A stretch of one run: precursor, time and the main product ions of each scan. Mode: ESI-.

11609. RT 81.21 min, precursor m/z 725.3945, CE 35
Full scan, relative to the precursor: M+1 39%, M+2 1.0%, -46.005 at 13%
>50%: m/z 680.3089, 679.4798, 553.4137
15-50%: m/z 571.4265, 554.3734, 241.0778, 391.1993
<15%: m/z 469.1968, 223.1236, 708.9213, 297.2529, 532.1478, 664.5654, 392.1949, 306.0153, 429.9556

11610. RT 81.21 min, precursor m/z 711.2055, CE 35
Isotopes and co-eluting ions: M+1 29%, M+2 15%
>50%: m/z 679.1382
15-50%: m/z 558.8917
<15%: m/z 651.1868, 487.3354, 515.0255

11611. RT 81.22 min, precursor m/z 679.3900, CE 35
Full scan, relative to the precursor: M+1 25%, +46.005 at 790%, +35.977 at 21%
>50%: m/z 397.1648, 415.3010
15-50%: m/z 635.4247
<15%: m/z 632.8998, 234.9949, 643.3602, 313.2692, 503.2473

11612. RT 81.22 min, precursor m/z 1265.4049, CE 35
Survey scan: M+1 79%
>50%: m/z 1127.3583
15-50%: m/z 1204.5100, 1195.2354, 945.7375, 1179.7500, 1006.2302, 625.1758
<15%: m/z 936.5315, 953.4457, 1247.3054, 1113.6526, 1100.5854, 937.5985, 1129.1660, 989.4437, 1003.4496, 1126.4491, 1232.6526, 982.1051, 1145.1592, 1248.2878, 780.4192

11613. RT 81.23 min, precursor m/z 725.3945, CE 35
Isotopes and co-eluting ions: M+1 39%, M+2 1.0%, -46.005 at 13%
>50%: m/z 681.2474
15-50%: m/z 709.2899, 554.3891, 680.3857, 392.3422, 240.8839, 608.0179, 533.3656
<15%: m/z 259.1295, 255.2369, 580.0067, 553.5718, 682.9500, 691.2387, 565.4702, 643.4057, 519.3365, 399.4404, 449.2871, 572.3154, 585.4514, 459.3120

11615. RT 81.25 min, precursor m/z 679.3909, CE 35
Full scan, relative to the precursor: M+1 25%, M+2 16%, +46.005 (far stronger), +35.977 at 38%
>50%: m/z 397.2679
15-50%: m/z 415.1804
<15%: m/z 635.4341, 664.3506

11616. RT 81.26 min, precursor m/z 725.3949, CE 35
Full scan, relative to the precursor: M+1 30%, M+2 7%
>50%: m/z 681.3416
15-50%: m/z 554.5927, 553.9297, 607.3168, 679.9001, 603.4239, 256.2398, 255.3199, 397.3157
<15%: m/z 501.3903, 241.0225, 642.6648, 683.1976, 684.0197, 551.5500, 449.2391, 295.2099, 385.3514, 537.3089, 398.1088, 710.9140, 571.4876

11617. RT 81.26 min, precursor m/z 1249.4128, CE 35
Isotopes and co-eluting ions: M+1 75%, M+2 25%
>50%: m/z 937.2892, 1129.4349
15-50%: m/z 1128.8020, 1111.2987, 991.0802, 1085.3617, 1110.3671
<15%: m/z 965.3910, 1057.3582, 625.4977, 935.6304, 918.3337, 1188.5253

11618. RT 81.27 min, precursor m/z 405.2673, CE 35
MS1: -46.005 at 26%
>50%: m/z 359.2485, 387.2899
15-50%: m/z 341.3597, 361.1750
<15%: m/z 373.2246

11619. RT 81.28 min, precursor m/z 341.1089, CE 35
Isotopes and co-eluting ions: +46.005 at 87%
>50%: m/z 323.1888, 179.0609
<15%: m/z 142.9208, 297.2800, 325.3274, 112.9706, 160.9156, 305.2425, 119.0849, 321.8240, 185.0408, 148.9484

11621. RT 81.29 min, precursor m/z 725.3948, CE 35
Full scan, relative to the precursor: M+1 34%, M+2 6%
>50%: m/z 680.4536
15-50%: m/z 681.3373, 554.3568
<15%: m/z 254.9791, 397.3165, 501.2966, 241.0888, 679.2609, 709.0898, 470.2988, 391.2482, 551.1310, 576.5558, 533.0272, 555.4530, 553.5247, 398.2493, 222.8930, 431.4075, 306.9863, 527.6237, 571.6461

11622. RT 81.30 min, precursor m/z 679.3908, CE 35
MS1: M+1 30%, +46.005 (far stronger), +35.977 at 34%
>50%: m/z 397.3306
15-50%: m/z 415.3048
<15%: m/z 305.1376, 287.0768, 661.5786, 235.1339

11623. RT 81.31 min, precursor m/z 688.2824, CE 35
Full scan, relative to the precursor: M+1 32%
>50%: m/z 601.3217, 359.1772
<15%: m/z 644.5641, 446.2555, 341.1483, 641.8691

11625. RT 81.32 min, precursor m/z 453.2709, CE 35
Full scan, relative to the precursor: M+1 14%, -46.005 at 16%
>50%: m/z 407.4537
<15%: m/z 435.2460

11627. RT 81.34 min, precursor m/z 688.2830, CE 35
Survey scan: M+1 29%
>50%: m/z 359.1197, 601.4172
15-50%: m/z 644.4442
<15%: m/z 446.2645, 341.2285

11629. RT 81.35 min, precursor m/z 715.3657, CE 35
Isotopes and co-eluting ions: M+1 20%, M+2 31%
>50%: m/z 397.3333
15-50%: m/z 679.2214, 669.0322, 415.2737, 696.9676, 279.2253
<15%: m/z 680.2481, 625.4857, 660.2137, 641.5108, 469.5372, 667.0195, 598.4948, 671.4532, 323.0128

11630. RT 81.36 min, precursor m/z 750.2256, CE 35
>50%: m/z 492.0817
15-50%: m/z 412.3830, 732.8630, 706.3734, 678.3682
<15%: m/z 717.4778, 704.9044, 448.8108, 731.7900, 736.3275, 654.1158, 307.2939, 703.8081, 663.0522, 546.3434, 622.5158, 465.2048, 696.9350, 715.2912, 390.1270, 474.2913, 523.2263

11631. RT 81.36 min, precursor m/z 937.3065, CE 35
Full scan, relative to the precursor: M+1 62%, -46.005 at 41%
>50%: m/z 475.3510, 773.3585, 609.3619
15-50%: m/z 623.3115, 799.3209, 817.1701, 505.4160, 461.0784
<15%: m/z 401.1240, 355.1499, 503.2084, 625.4612, 774.4600, 867.9324, 416.2869, 877.0935, 653.4025, 803.1968, 919.0763, 340.9752, 745.0811, 635.0557

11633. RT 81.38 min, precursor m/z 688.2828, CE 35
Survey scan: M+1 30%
>50%: m/z 359.1544, 601.3005
15-50%: m/z 644.4992
<15%: m/z 341.1829, 446.3225

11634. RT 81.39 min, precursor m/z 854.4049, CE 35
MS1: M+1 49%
>50%: m/z 808.5964, 810.5617, 308.2849
15-50%: m/z 597.3591, 598.0636, 820.4836, 647.3047, 840.2529, 807.3155, 322.1893, 653.0319, 836.5843, 639.1124, 835.7885, 735.4346, 481.3593, 409.1560
<15%: m/z 389.4238, 290.1037, 739.4766, 607.6314, 790.5897

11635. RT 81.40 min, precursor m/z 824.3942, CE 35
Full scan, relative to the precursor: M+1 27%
>50%: m/z 308.0984, 551.5178, 653.5888
15-50%: m/z 797.9052, 705.2775, 777.9246, 805.8653, 271.9989, 764.6950, 806.8323, 788.8157, 365.0931, 592.6732, 768.8463, 533.8921, 625.5562, 715.9532, 482.2293, 796.5111, 278.0645, 652.3503, 780.6240

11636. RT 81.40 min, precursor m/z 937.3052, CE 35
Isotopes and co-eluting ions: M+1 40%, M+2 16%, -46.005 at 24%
>50%: m/z 475.2845, 773.4296, 609.3378, 817.0904, 799.4645
15-50%: m/z 623.3221, 461.3199
<15%: m/z 503.1573, 505.2548, 891.1944, 774.5475, 772.4201, 635.4409, 624.5434, 742.8990, 430.9530, 487.3206, 352.2139, 449.3176, 625.1739, 313.0404, 341.2825

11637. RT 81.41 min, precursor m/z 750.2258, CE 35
>50%: m/z 492.1319
15-50%: m/z 412.1533, 736.0722, 703.9474, 644.6700, 314.9959, 732.2816
<15%: m/z 534.4202, 579.5106, 436.2078, 600.1109, 479.5250, 717.7048, 439.3455, 586.5573, 438.3643, 706.5212, 701.5245, 496.2335, 704.6647, 554.0891, 722.0695

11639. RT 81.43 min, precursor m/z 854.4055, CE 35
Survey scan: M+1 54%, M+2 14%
>50%: m/z 808.3214, 308.0650
15-50%: m/z 709.2870, 836.2312, 541.0892, 809.9930, 813.3807, 733.3351, 844.8421, 748.4684, 792.5766, 531.6765, 818.4045
<15%: m/z 254.0253, 837.2027, 594.5428, 756.4095, 679.5410, 580.7634, 758.4401, 571.2677, 825.9650

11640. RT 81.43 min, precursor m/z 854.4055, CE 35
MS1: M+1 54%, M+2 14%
>50%: m/z 808.5315
15-50%: m/z 823.3575, 838.6893, 523.9303, 717.1285, 809.5558
<15%: m/z 478.3259, 684.3183, 479.3739, 811.3907, 810.4681, 836.6286, 832.4562, 308.2053, 735.3292, 791.2369, 345.9913, 820.2555, 812.3150, 819.5352, 545.2446, 839.8770

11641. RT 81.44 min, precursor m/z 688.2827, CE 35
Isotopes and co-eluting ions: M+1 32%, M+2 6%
>50%: m/z 359.1396, 602.3682, 601.3863
15-50%: m/z 360.2092
<15%: m/z 645.4719, 644.3916, 446.2705

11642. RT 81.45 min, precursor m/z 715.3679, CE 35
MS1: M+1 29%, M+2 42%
>50%: m/z 397.2697, 679.2927
15-50%: m/z 559.6052, 415.2025, 524.1468, 696.4876, 705.8654, 279.3006
<15%: m/z 700.2476, 481.2822, 671.2851, 669.6097, 234.9562, 615.7801, 305.1942, 655.5995, 672.4079, 697.2178, 588.3373, 615.1763, 631.4628, 692.8932

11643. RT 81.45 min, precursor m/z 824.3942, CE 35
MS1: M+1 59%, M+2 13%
>50%: m/z 551.3549, 726.4825, 308.1588, 254.2188, 806.4728
15-50%: m/z 565.5901, 558.6154, 471.1301, 778.7751, 335.3918, 701.7922, 816.7296, 788.3487, 680.2165, 687.3967, 623.0579, 762.0363, 805.6944, 390.6787, 590.6434
<15%: m/z 569.2603, 760.3631

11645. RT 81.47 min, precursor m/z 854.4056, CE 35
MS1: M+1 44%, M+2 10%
>50%: m/z 308.1457, 808.2883, 708.1517
15-50%: m/z 555.9851, 810.7026, 542.3246, 601.4626, 611.1795, 809.0621, 790.6059, 612.3105, 792.3152, 810.0005, 482.9575, 740.5628, 541.3779, 371.1929, 487.8987, 722.3212, 835.7097
<15%: m/z 478.4562, 804.7267

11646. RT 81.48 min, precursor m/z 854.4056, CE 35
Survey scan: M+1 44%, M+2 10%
>50%: m/z 808.2882, 823.2503
15-50%: m/z 810.7714, 308.2031, 821.9935, 809.3006, 790.9553, 601.8249, 678.6302, 478.4240, 784.8986, 524.3420
<15%: m/z 309.1452, 819.3700, 717.2199, 726.1547, 597.4671, 702.5452, 743.7598, 660.0073, 792.8724, 502.8354

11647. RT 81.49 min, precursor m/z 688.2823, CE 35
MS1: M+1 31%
>50%: m/z 359.1672, 602.4515
15-50%: m/z 360.2230, 601.5191, 645.4061
<15%: m/z 341.1342, 342.2556, 642.9468, 446.2324, 447.2362

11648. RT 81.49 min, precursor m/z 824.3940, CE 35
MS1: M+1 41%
>50%: m/z 308.2158
15-50%: m/z 780.4739, 272.1798, 515.4000, 290.1457, 463.7429, 335.3074
<15%: m/z 806.1640, 551.5630, 254.1314, 708.6358, 730.3553, 643.3984, 762.7352, 687.1510, 633.3669, 533.4340, 457.3650, 704.9463, 645.4701, 505.4553, 735.3251

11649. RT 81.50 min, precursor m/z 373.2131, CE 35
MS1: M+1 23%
>50%: m/z 355.3765, 345.2574
15-50%: m/z 303.3222, 290.2391
<15%: m/z 221.1530, 329.4031, 328.3810, 354.6777, 246.1671, 245.1101

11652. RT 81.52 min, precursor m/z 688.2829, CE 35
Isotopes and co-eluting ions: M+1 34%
>50%: m/z 359.1372, 601.3561, 602.3647
15-50%: m/z 360.2194
<15%: m/z 644.4303, 645.4757, 341.1143, 446.2108

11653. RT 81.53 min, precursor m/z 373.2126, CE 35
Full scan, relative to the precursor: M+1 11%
>50%: m/z 355.2774, 345.2600
15-50%: m/z 303.2334, 290.1823
<15%: m/z 221.0300, 328.2679, 245.1297, 246.1638

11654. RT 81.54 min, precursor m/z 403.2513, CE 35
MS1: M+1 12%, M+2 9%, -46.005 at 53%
>50%: m/z 357.2404, 339.3230
15-50%: m/z 359.3890
<15%: m/z 375.1397, 389.1149, 371.2548, 281.0956, 304.2838

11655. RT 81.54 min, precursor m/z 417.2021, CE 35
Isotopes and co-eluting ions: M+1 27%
>50%: m/z 373.3615
15-50%: m/z 385.2573, 372.7438
<15%: m/z 399.3366, 371.2435, 402.1815

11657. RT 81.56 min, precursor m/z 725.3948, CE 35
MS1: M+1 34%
>50%: m/z 679.3309
<15%: m/z 553.4182, 397.2507, 241.0515, 391.2463

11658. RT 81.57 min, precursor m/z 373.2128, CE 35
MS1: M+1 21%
>50%: m/z 355.2683, 345.3567
15-50%: m/z 303.2628
<15%: m/z 290.2401, 221.0796, 328.3352, 246.1458, 245.2153

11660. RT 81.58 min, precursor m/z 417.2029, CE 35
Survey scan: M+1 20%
>50%: m/z 373.2291
15-50%: m/z 399.3349, 402.1786
<15%: m/z 370.8508, 340.9449, 403.3627, 355.3063, 290.1342

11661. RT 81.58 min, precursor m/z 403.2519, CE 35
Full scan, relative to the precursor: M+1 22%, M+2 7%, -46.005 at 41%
>50%: m/z 339.2753, 357.3055
15-50%: m/z 385.0379, 359.4287
<15%: m/z 356.6919, 387.4552, 288.9069, 371.2997, 205.0005, 323.3768, 307.2368, 353.1664, 343.2036

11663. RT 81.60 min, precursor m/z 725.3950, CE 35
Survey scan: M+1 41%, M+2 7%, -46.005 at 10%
>50%: m/z 679.4109
<15%: m/z 553.3089, 391.3186, 678.7458, 397.2908, 531.4437, 571.4593, 241.0504

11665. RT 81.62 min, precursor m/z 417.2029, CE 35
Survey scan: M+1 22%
>50%: m/z 373.2080
15-50%: m/z 402.1837, 399.2910, 385.2153
<15%: m/z 370.8569, 373.8739, 353.1138

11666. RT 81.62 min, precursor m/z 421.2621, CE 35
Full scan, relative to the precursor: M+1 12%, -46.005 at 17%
>50%: m/z 357.3806
15-50%: m/z 339.3285, 403.2924, 325.3367
<15%: m/z 375.4524, 374.7183, 329.2358, 377.2078, 406.4183, 341.1709, 393.3698, 351.3786, 401.1334, 242.9607, 169.2000, 241.2438

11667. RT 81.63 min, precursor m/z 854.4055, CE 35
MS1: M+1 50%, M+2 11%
>50%: m/z 809.4373, 824.1069, 718.3718, 838.1320
15-50%: m/z 308.2024, 525.0472, 592.3860, 752.3996, 812.3810, 590.6863, 691.8491, 697.4529, 675.4958, 507.3450, 774.6650, 535.2952
<15%: m/z 334.1860, 527.3036, 842.5390, 727.3826, 680.2038, 775.7057

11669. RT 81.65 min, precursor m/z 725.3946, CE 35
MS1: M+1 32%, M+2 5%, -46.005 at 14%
>50%: m/z 679.2167
15-50%: m/z 553.4191, 391.3299
<15%: m/z 397.2545, 707.1608, 241.1685, 469.3164, 444.0501

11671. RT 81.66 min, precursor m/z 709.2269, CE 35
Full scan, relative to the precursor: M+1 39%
>50%: m/z 471.2988, 515.0889

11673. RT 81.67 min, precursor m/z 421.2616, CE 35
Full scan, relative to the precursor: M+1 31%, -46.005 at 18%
>50%: m/z 357.4186, 403.3347
15-50%: m/z 339.3622, 375.0761, 321.3271
<15%: m/z 361.2349, 325.2773, 353.3764, 329.3904, 404.0469, 213.2556, 281.2528, 388.4113, 221.0943, 269.1424, 237.1495, 327.1979, 337.2545, 374.0011

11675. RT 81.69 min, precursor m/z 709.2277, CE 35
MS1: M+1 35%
>50%: m/z 471.2783, 515.0734

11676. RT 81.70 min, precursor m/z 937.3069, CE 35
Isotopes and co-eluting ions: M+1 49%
>50%: m/z 799.3196
<15%: m/z 661.3157

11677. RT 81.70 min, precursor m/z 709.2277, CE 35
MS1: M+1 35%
>50%: m/z 472.3063, 471.2637, 516.2921, 515.2065
<15%: m/z 381.2161, 415.4079, 691.5302, 511.4120, 692.5423, 379.3090, 665.7821

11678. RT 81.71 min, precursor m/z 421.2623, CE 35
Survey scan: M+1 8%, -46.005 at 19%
>50%: m/z 357.3314
15-50%: m/z 375.3222, 339.3991, 403.2697
<15%: m/z 353.1611, 305.0858, 341.3849, 389.2963

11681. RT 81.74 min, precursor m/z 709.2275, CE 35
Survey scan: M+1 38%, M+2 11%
>50%: m/z 471.3228, 515.0612

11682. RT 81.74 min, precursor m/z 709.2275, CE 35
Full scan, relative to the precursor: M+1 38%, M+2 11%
>50%: m/z 472.3023, 515.1301, 516.1810, 471.2763

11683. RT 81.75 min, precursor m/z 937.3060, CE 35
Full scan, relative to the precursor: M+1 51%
>50%: m/z 800.3790, 799.4398
<15%: m/z 662.3556

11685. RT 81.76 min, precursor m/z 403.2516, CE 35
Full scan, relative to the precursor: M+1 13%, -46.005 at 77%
>50%: m/z 357.2122, 339.3786
15-50%: m/z 359.2935, 385.1263
<15%: m/z 230.1391, 287.2387, 374.0928, 386.2165

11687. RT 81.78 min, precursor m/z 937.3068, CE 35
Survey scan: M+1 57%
>50%: m/z 799.3017, 800.3539
<15%: m/z 661.2967, 662.3815

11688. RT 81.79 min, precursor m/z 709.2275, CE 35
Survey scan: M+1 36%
>50%: m/z 515.0419, 472.2932, 516.1299, 471.2642
<15%: m/z 666.3873, 650.6756

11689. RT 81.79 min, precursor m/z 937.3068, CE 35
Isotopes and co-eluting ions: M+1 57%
>50%: m/z 801.3893
15-50%: m/z 800.3381
<15%: m/z 799.5044, 663.1313

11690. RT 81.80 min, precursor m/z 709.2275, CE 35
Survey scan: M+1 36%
>50%: m/z 473.2315, 472.2886, 471.3762, 516.3615, 517.2252
15-50%: m/z 515.1288, 693.1052, 689.7428, 667.6552, 521.9320
<15%: m/z 679.3261, 690.9316, 651.4500, 512.1638, 647.7999, 279.0366, 647.0009, 541.0937, 693.7936, 648.4832, 456.1837, 586.9476

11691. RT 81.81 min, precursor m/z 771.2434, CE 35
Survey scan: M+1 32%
>50%: m/z 651.2017, 459.1482
15-50%: m/z 607.3034, 473.3000, 339.1514
<15%: m/z 458.0892, 353.1072, 579.2889, 606.5620, 487.2790, 725.0839, 457.0930

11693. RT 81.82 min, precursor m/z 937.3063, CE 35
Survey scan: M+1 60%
>50%: m/z 800.3281, 799.3513
<15%: m/z 662.2258, 661.3487

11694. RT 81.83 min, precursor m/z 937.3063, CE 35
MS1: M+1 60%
>50%: m/z 801.4128, 800.3671
<15%: m/z 799.4217, 663.3289, 662.3029, 661.3391

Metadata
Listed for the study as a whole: Petroselinum crispum, blank sample
Mass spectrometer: LTQ-FT (Thermo Fisher Scientific)
This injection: cultivar: Paramount; organism: Petroselinum crispum; treatment: cultivation shelf grown, 34S labeled; tissue: root
Study: LC-MS analysis of parsley
